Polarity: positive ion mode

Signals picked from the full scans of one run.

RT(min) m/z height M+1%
11.80 139.991 4.1e1 -
11.80 112.963 1.4e1 -
11.81 337.278 2.9e1 -
11.81 113.015 1.9e1 -
11.81 158.004 1.4e1 -
11.82 113.965 4.6e1 -
11.82 156.996 9.1e0 -
11.82 303.891 9.1e0 -
11.82 336.273 8.1e0 -
11.83 184.985 2.8e1 -
11.83 111.519 2.4e1 -
11.83 223.988 1.5e1 -
11.83 101.070 1.4e1 -
11.83 137.974 9.1e0 -
11.84 465.269 7.1e0 -
11.85 130.970 2.0e1 -
11.85 130.011 8.1e0 -
11.86 201.011 1.4e1 -
11.86 113.968 4.0e1 -
11.86 507.271 1.2e1 -
11.87 112.522 1.9e1 -
11.87 284.915 7.1e0 -
11.87 577.401 7.1e0 -
11.87 471.266 7.1e0 -
11.88 182.974 2.4e1 -
11.88 115.970 2.3e1 -
11.88 391.295 9.4e0 -
11.91 115.967 2.7e1 -
11.92 241.892 2.0e1 -
11.92 100.012 1.6e1 -
11.92 485.391 1.2e1 -
11.92 467.365 1.1e1 -
11.92 101.071 1.0e1 -
11.92 261.220 6.0e0 -
11.93 313.246 2.7e1 -
11.94 484.392 4.4e1 -
11.94 454.378 2.5e1 -
11.94 337.285 2.2e1 -
11.95 468.400 2.1e1 -
11.95 498.412 1.3e1 -
11.96 445.320 3.4e1 -
11.97 379.312 5.0e1 -
11.97 424.368 4.2e1 -
11.97 523.299 9.1e0 -
11.97 507.295 7.7e0 -
11.97 352.313 1.6e1 -
11.97 125.970 1.2e1 -
11.97 572.439 1.2e1 -
11.98 140.995 2.4e1 -
11.98 137.968 8.1e0 -
11.99 139.993 4.2e1 -
12.00 496.334 1.6e1 -
12.00 145.956 1.6e1 -
12.00 102.512 7.1e0 -
12.00 130.010 6.1e0 -
12.01 112.084 6.1e0 -
12.01 109.026 6.1e0 -
12.01 507.260 6.1e0 -
12.01 145.928 5.1e0 -
12.02 143.963 3.8e1 -
12.02 111.522 3.5e1 -
12.02 184.989 3.2e1 -
12.02 124.969 6.1e0 -
12.02 113.968 3.8e1 -
12.03 146.979 6.1e0 -
12.04 130.969 1.4e1 -
12.05 155.003 2.0e1 -
12.05 411.363 1.0e1 -
12.05 485.396 9.3e0 -
12.06 223.990 1.4e1 -
12.07 114.016 6.1e0 -
12.07 403.296 6.1e0 -
12.08 182.976 3.4e1 -
12.08 112.520 2.0e1 -
12.08 156.994 1.0e1 -
12.08 153.963 8.1e0 -
12.08 533.367 6.1e0 -
12.08 113.966 3.7e1 -
12.10 101.008 6.1e0 -
12.11 410.359 2.9e1 -
12.12 523.366 2.1e1 -
12.12 393.330 9.1e0 -
12.13 112.967 1.0e1 -
12.13 402.306 9.1e0 -
12.13 112.087 7.1e0 -
12.13 357.271 2.9e1 -
12.15 158.968 4.4e1 -
12.15 396.339 2.7e1 -
12.15 291.260 1.5e1 -
12.15 114.020 7.1e0 -
12.16 111.979 1.1e1 -
12.16 597.327 8.1e0 -
12.17 137.972 1.4e1 -
12.18 579.307 1.8e1 -
12.18 165.990 1.6e1 -
12.19 440.365 2.3e1 -
12.19 313.907 1.1e1 -
12.19 258.894 9.1e0 -
12.20 454.302 4.1e1 -
12.20 117.964 1.6e1 -
12.20 371.286 1.5e1 -
12.20 102.092 1.4e1 -
12.20 305.276 7.2e0 -
12.20 101.010 6.1e0 -
12.21 158.966 4.1e1 -
12.21 336.267 7.4e0 -
12.22 113.967 4.6e1 -
12.23 182.978 4.0e1 -
12.24 178.994 7.1e0 -
12.24 143.962 3.8e1 -
12.26 243.889 1.7e1 -
12.26 340.359 1.1e1 -
12.26 102.509 5.5e0 -
12.27 130.972 1.6e1 -
12.27 137.962 6.6e0 -
12.29 523.366 1.5e1 -
12.29 138.985 1.2e1 -
12.29 245.874 7.1e0 -
12.30 497.344 4.7e1 -
12.30 184.989 3.9e1 -
12.30 243.892 1.6e1 -
12.33 185.988 1.2e1 -
12.35 158.963 3.6e1 -
12.35 182.972 2.5e1 -
12.35 110.523 8.1e0 -
12.36 154.999 1.5e1 -
12.36 715.210 5.1e0 -
12.37 165.993 1.3e1 -
12.37 117.967 1.2e1 -
12.39 117.963 1.5e1 -
12.39 101.012 1.0e1 -
12.40 154.969 1.2e1 -
12.41 100.014 1.7e1 -
12.41 130.010 9.3e0 -
12.42 241.887 2.2e1 -
12.42 165.989 1.4e1 -
12.42 142.993 1.1e1 -
12.44 137.963 1.0e1 -
12.44 159.975 7.6e0 -
12.46 143.960 3.5e1 -
12.46 137.969 1.5e1 -
12.47 145.963 1.8e1 -
12.47 523.364 1.5e1 -
12.47 110.984 6.4e0 -
12.49 149.028 3.3e1 -
12.50 110.020 3.7e1 -
12.50 149.950 6.1e0 -
12.52 144.984 1.4e1 -
12.52 125.967 1.2e1 -
12.52 117.967 1.1e1 -
12.53 158.012 1.1e1 -
12.53 130.967 1.0e1 -
12.53 112.961 7.1e0 -
12.53 102.132 6.8e0 -
12.54 145.955 1.9e1 -
12.55 143.964 4.1e1 -
12.55 158.966 3.2e1 -
12.55 114.018 6.1e0 -
12.56 101.010 9.9e0 -
12.56 163.988 9.3e0 -
12.56 335.260 9.1e0 -
12.56 171.988 7.1e0 -
12.57 137.970 1.5e1 -
12.57 201.009 1.0e1 -
12.57 184.990 4.9e1 -
12.57 512.428 1.3e1 -
12.57 125.965 1.3e1 -
12.58 241.894 2.5e1 -
12.58 101.509 1.2e1 -
12.59 158.006 1.4e1 -
12.60 517.389 7.1e0 -
12.61 340.360 3.1e1 -
12.61 144.984 1.6e1 -
12.62 201.018 1.1e1 -
12.62 102.014 6.6e0 -
12.63 143.962 4.5e1 -
12.63 182.973 3.4e1 -
12.63 112.520 3.2e1 -
12.64 153.961 1.6e1 -
12.65 468.399 1.8e1 -
12.65 245.879 8.5e0 -
12.66 154.986 2.5e1 -
12.68 112.517 2.2e1 -
12.68 145.960 2.0e1 -
12.68 165.988 1.8e1 -
12.68 284.919 1.3e1 -
12.68 112.965 9.5e0 -
12.68 313.916 8.1e0 -
12.69 140.996 3.2e1 -
12.69 115.970 2.7e1 -
12.69 111.980 1.0e1 -
12.70 469.400 7.1e0 -
12.71 184.989 4.7e1 -
12.71 158.968 3.0e1 -
12.71 100.961 9.1e0 -
12.71 178.995 8.1e0 -
12.71 101.009 7.1e0 -
12.72 140.957 1.2e1 -
12.72 109.967 6.1e0 -
12.72 183.973 5.1e0 -
12.73 243.892 1.8e1 -
12.73 301.148 8.1e0 -
12.73 161.977 7.2e0 -
12.74 141.000 2.9e1 -
12.74 429.329 1.9e1 -
12.74 201.010 1.8e1 -
12.74 137.962 1.3e1 -
12.74 117.965 1.3e1 -
12.74 108.966 6.1e0 -
12.75 130.969 1.3e1 -
12.75 159.970 8.8e0 -
12.75 363.327 8.1e0 -
12.76 167.989 6.1e0 -
12.77 340.366 3.0e1 -
12.77 155.978 9.4e0 -
12.78 100.014 1.6e1 -
12.79 101.013 1.0e1 -
12.79 114.017 9.1e0 -
12.79 201.977 6.1e0 -
12.79 101.506 6.1e0 -
12.80 112.521 2.0e1 -
12.82 102.091 8.1e0 -
12.83 158.964 3.3e1 -
12.83 293.899 7.1e0 -
12.84 223.996 1.7e1 -
12.84 284.909 1.2e1 -
12.84 117.959 9.1e0 -
12.85 186.975 2.8e1 -
12.85 715.201 7.1e0 -
12.85 385.294 1.7e1 -
12.85 144.989 1.2e1 -
12.86 158.008 1.2e1 -
12.88 145.959 2.2e1 -
12.89 115.967 3.3e1 -
12.89 195.995 6.1e0 -
12.90 182.971 4.1e1 -
12.90 112.518 2.2e1 -
12.90 101.074 1.8e1 -
12.90 510.292 8.1e0 -
12.90 424.382 7.1e0 -
12.90 178.993 1.1e1 -
12.90 531.271 9.1e0 -
12.90 102.506 7.1e0 -
12.94 165.992 1.9e1 -
12.95 243.891 2.7e1 -
12.95 245.887 1.5e1 -
12.95 117.968 1.2e1 -
12.95 101.511 1.2e1 -
12.95 468.387 1.1e1 -
12.96 102.509 6.1e0 -
12.98 201.006 1.0e1 -
12.99 154.971 1.9e1 -
13.00 429.317 1.8e1 -
13.00 313.908 1.3e1 -
13.00 114.971 8.1e0 -
13.01 184.991 4.3e1 -
13.01 137.969 2.0e1 -
13.01 340.365 3.3e1 -
13.01 125.971 1.5e1 -
13.01 146.984 8.1e0 -
13.02 256.922 1.2e1 -
13.04 141.000 2.9e1 -
13.04 223.995 1.9e1 -
13.04 128.958 1.0e1 -
13.04 364.344 8.1e0 -
13.04 102.032 6.1e0 -
13.04 545.387 6.1e0 -
13.06 100.015 2.2e1 -
13.06 201.014 8.1e0 -
13.06 565.221 7.1e0 -
13.06 102.090 6.5e0 -
13.07 101.071 1.8e1 -
13.07 112.966 6.1e0 -
13.07 102.094 7.1e0 -
13.08 108.964 7.0e0 -
13.09 141.985 3.2e1 -
13.09 531.267 6.1e0 -
13.09 114.076 5.9e0 -
13.10 284.919 1.0e1 -
13.10 244.884 6.1e0 -
13.12 158.966 3.1e1 -
13.12 313.908 1.2e1 -
13.12 100.954 7.1e0 -
13.12 110.021 3.7e1 -
13.12 138.986 7.1e0 -
13.13 100.011 1.8e1 -
13.13 531.406 1.3e1 -
13.13 263.245 6.1e0 -
13.13 282.926 6.1e0 -
13.15 241.889 3.1e1 -
13.15 117.962 1.3e1 -
13.15 196.003 6.1e0 -
13.15 102.509 6.1e0 -
13.16 125.972 9.5e0 -
13.16 111.983 8.4e0 -
13.17 112.969 1.3e1 -
13.17 101.074 1.7e1 -
13.17 245.886 1.6e1 -
13.17 284.922 1.2e1 -
13.17 137.973 9.1e0 -
13.18 101.509 1.3e1 -
13.19 141.964 5.0e1 -
13.20 138.979 1.3e1 -
13.21 338.284 1.8e1 -
13.21 113.518 6.1e0 -
13.22 101.013 1.5e1 -
13.23 243.895 2.7e1 -
13.23 178.992 7.1e0 -
13.25 241.889 3.1e1 -
13.26 417.250 2.0e1 -
13.26 117.966 1.4e1 -
13.27 223.990 1.8e1 -
13.27 435.252 1.3e1 -
13.29 141.960 4.5e1 -
13.29 115.970 3.2e1 -
13.29 142.989 1.9e1 -
13.30 182.194 7.1e0 -
13.31 165.993 1.8e1 -
13.31 137.970 1.1e1 -
13.31 570.443 9.1e0 -
13.32 417.257 1.7e1 -
13.32 166.994 6.1e0 -
13.33 145.956 2.2e1 -
13.33 313.908 1.3e1 -
13.33 531.391 7.1e0 -
13.34 114.017 1.0e1 -
13.34 140.961 8.2e0 -
13.34 140.996 3.9e1 -
13.34 337.284 3.7e1 -
13.34 488.373 6.7e0 -
13.35 109.521 7.1e0 -
13.37 117.963 1.3e1 -
13.38 158.006 1.0e1 -
13.38 263.239 7.1e0 -
13.39 115.966 2.9e1 -
13.39 100.960 7.1e0 -
13.39 443.345 7.1e0 -
13.39 223.997 1.6e1 -
13.39 417.251 1.4e1 -
13.39 196.000 6.1e0 -
13.40 101.508 1.0e1 -
13.41 140.999 3.3e1 -
13.41 125.964 1.0e1 -
13.41 130.972 8.1e0 -
13.42 138.983 1.3e1 -
13.43 101.069 1.6e1 -
13.44 141.966 4.6e1 -
13.45 100.017 1.4e1 -
13.45 101.967 6.1e0 -
13.46 145.957 2.6e1 -
13.47 245.893 2.0e1 -
13.48 156.995 9.1e0 -
13.48 158.008 7.7e0 -
13.49 186.990 2.6e1 -
13.49 144.981 1.7e1 -
13.49 491.284 1.2e1 -
13.49 313.277 1.0e1 -
13.50 101.511 1.2e1 -
13.50 102.093 1.1e1 -
13.50 223.995 2.1e1 -
13.50 117.971 1.1e1 -
13.50 473.273 9.1e0 -
13.50 178.995 6.1e0 -
13.51 101.074 2.1e1 -
13.51 161.976 1.1e1 -
13.54 466.268 4.4e1 -
13.54 140.996 3.0e1 -
13.54 291.614 1.1e1 -
13.54 313.262 1.0e1 -
13.55 302.982 4.2e1 -
13.55 185.993 1.1e1 -
13.56 270.101 4.7e1 -
13.56 578.196 2.0e1 -
13.56 448.275 3.1e1 -
13.56 443.346 7.1e0 -
13.57 112.084 7.1e0 -
13.58 115.967 2.8e1 -
13.58 540.199 2.7e1 -
13.59 241.888 2.5e1 -
13.59 639.121 1.8e1 -
13.59 484.290 1.5e1 -
13.59 102.128 1.2e1 -
13.61 186.986 2.8e1 -
13.61 102.513 7.1e0 -
13.61 140.998 2.8e1 -
13.61 1021.508 8.1e0 -
13.62 965.525 1.8e1 -
13.64 141.960 3.6e1 -
13.64 284.920 2.0e1 -
13.64 141.994 1.7e1 -
13.64 125.975 1.0e1 -
13.65 145.958 2.0e1 -
13.65 178.989 7.5e0 -
13.65 834.622 6.0e0 -
13.67 165.989 1.6e1 -
13.67 137.965 1.6e1 -
13.67 113.522 8.0e0 -
13.67 128.956 7.1e0 -
13.67 243.886 3.5e1 -
13.67 506.260 1.5e1 -
